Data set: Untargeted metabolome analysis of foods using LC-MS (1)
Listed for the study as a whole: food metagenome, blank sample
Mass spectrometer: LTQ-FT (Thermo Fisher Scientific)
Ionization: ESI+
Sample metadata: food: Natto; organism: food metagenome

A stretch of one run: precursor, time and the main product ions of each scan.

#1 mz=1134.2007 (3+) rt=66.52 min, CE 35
{1843.9299, 165}, {1859.9374, 149}, {1881.1017, 187}, {1892.7014, 463}, {1917.6898, 339}, {1921.2367, 713}, {1948.5994, 152}, {1958.8246, 999}, {1962.4659, 200}, {1963.6141, 215}, {1966.6907, 222}, {1967.5411, 220}, {1972.7820, 688}, {1976.8793, 246}, {1978.0677, 149}, {1981.9617, 149}, {1982.8430, 183}, {1988.3661, 449}, {1992.6005, 334}, {1995.8767, 144}, {1996.8265, 185}, {1998.7076, 202}

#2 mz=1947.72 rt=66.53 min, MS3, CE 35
{1824.0408, 135}, {1840.1133, 182}, {1852.6108, 545}, {1867.8445, 560}, {1873.3315, 225}, {1877.2976, 121}, {1880.9856, 838}, {1881.7942, 134}, {1884.8945, 170}, {1886.1006, 455}, {1894.0813, 267}, {1894.7979, 165}, {1897.7249, 121}, {1900.9319, 225}, {1908.3684, 215}, {1909.5723, 205}, {1917.4529, 676}, {1918.1274, 392}, {1938.2754, 210}, {1942.2820, 196}, {1943.7664, 999}, {1945.9265, 446}

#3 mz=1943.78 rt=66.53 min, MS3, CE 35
{1776.5129, 28}, {1793.9409, 93}, {1803.7947, 59}, {1808.2881, 41}, {1817.0562, 34}, {1846.3677, 55}, {1854.3186, 26}, {1856.1406, 44}, {1878.4150, 80}, {1881.4836, 90}, {1885.7764, 29}, {1903.4475, 68}, {1904.3538, 30}, {1917.2678, 110}, {1920.2112, 112}, {1924.0603, 39}, {1925.9814, 75}, {1927.5754, 470}, {1930.1433, 89}, {1934.6624, 99}, {1940.0046, 999}, {1940.7288, 35}

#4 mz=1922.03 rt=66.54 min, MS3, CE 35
{1727.7500, 249}, {1758.6431, 280}, {1774.7234, 855}, {1799.4099, 230}, {1821.8950, 695}, {1825.1331, 205}, {1831.9348, 458}, {1834.6113, 711}, {1835.2539, 551}, {1840.5806, 734}, {1841.8660, 434}, {1847.4238, 308}, {1851.5012, 399}, {1852.1750, 999}, {1861.0798, 283}, {1883.5886, 311}, {1887.9187, 903}, {1897.8362, 912}, {1912.6980, 193}, {1913.9419, 219}, {1917.1577, 976}, {1918.8743, 414}

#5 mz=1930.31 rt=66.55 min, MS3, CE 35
{1699.3074, 55}, {1788.7866, 328}, {1828.5203, 63}, {1842.4614, 437}, {1845.7107, 62}, {1852.0920, 135}, {1862.5149, 189}, {1865.1155, 57}, {1869.7253, 57}, {1873.0400, 227}, {1875.1802, 101}, {1882.5203, 278}, {1892.1174, 100}, {1895.2966, 297}, {1899.6155, 270}, {1903.9358, 61}, {1906.6907, 290}, {1910.2573, 218}, {1912.2734, 999}, {1914.1992, 64}, {1915.0432, 839}, {1923.9856, 173}

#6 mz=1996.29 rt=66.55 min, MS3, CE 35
{1887.9819, 720}, {1914.4822, 358}, {1915.9963, 189}, {1917.6375, 322}, {1918.9517, 707}, {1933.2014, 227}, {1940.1714, 290}, {1944.1169, 225}, {1946.3821, 975}, {1947.9927, 192}, {1964.6169, 476}, {1968.0276, 423}, {1970.2378, 339}, {1971.7927, 577}, {1972.9119, 999}, {1975.9927, 895}, {1977.4954, 434}, {1978.1196, 393}, {1980.1912, 181}, {1986.4238, 899}, {1991.7070, 405}, {1993.5364, 161}

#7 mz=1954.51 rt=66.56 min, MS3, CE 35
{1812.8091, 109}, {1825.6506, 75}, {1855.2903, 371}, {1889.3816, 121}, {1890.7297, 334}, {1894.6748, 70}, {1896.2302, 109}, {1904.4470, 165}, {1909.1394, 144}, {1910.4807, 152}, {1917.3772, 91}, {1919.2046, 71}, {1922.4290, 70}, {1928.0159, 123}, {1930.0366, 176}, {1934.4338, 424}, {1936.2698, 69}, {1939.6860, 999}, {1942.2532, 612}, {1943.1030, 148}, {1944.9729, 222}, {1947.8562, 75}

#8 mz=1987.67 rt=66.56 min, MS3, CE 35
{1849.5178, 95}, {1873.5432, 77}, {1884.5295, 188}, {1888.6140, 64}, {1889.9956, 79}, {1911.7439, 141}, {1922.2275, 222}, {1930.7344, 69}, {1932.0769, 204}, {1945.7048, 241}, {1953.4189, 65}, {1960.5198, 83}, {1964.1785, 125}, {1966.8420, 118}, {1968.2539, 999}, {1972.3438, 91}, {1975.3142, 163}, {1979.3025, 83}, {1982.1155, 67}, {1983.2444, 72}, {1983.9949, 80}, {1985.3474, 67}

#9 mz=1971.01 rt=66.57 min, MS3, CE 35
{1814.4353, 321}, {1852.0776, 134}, {1865.7976, 999}, {1899.1836, 130}, {1900.0742, 187}, {1902.5251, 164}, {1918.8264, 223}, {1924.2908, 133}, {1930.8362, 211}, {1933.1328, 230}, {1937.9370, 128}, {1945.5857, 245}, {1951.1272, 856}, {1956.0886, 778}, {1957.6848, 562}, {1959.0791, 388}, {1959.9666, 135}, {1963.4922, 124}, {1964.4260, 316}, {1965.8699, 155}, {1968.0051, 311}, {1970.9990, 155}

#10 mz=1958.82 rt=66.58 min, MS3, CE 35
{1815.7520, 446}, {1845.1516, 358}, {1851.1423, 313}, {1873.8540, 840}, {1878.4514, 984}, {1889.7153, 323}, {1895.6152, 469}, {1901.1135, 320}, {1906.4019, 999}, {1908.0940, 493}, {1910.8730, 629}, {1914.7673, 958}, {1920.7285, 421}, {1922.7463, 878}, {1923.6750, 347}, {1927.2571, 437}, {1928.0815, 805}, {1931.2644, 749}, {1936.5730, 333}, {1941.5593, 416}, {1949.3503, 576}, {1950.7468, 925}

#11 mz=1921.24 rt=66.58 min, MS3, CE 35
{1604.3633, 184}, {1715.7336, 149}, {1773.4438, 126}, {1811.8796, 130}, {1823.8750, 126}, {1834.9714, 370}, {1846.5493, 165}, {1851.1272, 183}, {1853.6868, 699}, {1871.7300, 305}, {1875.4573, 322}, {1877.2043, 162}, {1882.7854, 567}, {1884.2791, 155}, {1888.4036, 238}, {1891.7673, 775}, {1896.3960, 999}, {1899.6606, 275}, {1901.9822, 631}, {1911.4568, 207}, {1916.6868, 394}, {1917.3628, 176}

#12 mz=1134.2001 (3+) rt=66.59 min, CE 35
{1881.8606, 199}, {1905.5555, 238}, {1935.2235, 284}, {1944.7605, 151}, {1946.3561, 175}, {1959.5319, 171}, {1962.1223, 329}, {1966.1022, 155}, {1970.5306, 581}, {1973.6804, 428}, {1974.7335, 166}, {1978.1930, 164}, {1980.0647, 120}, {1982.2250, 130}, {1982.9479, 195}, {1984.4548, 308}, {1985.2015, 170}, {1990.9183, 999}, {1993.3425, 176}, {1994.8699, 536}, {1996.6379, 235}, {1997.7303, 162}
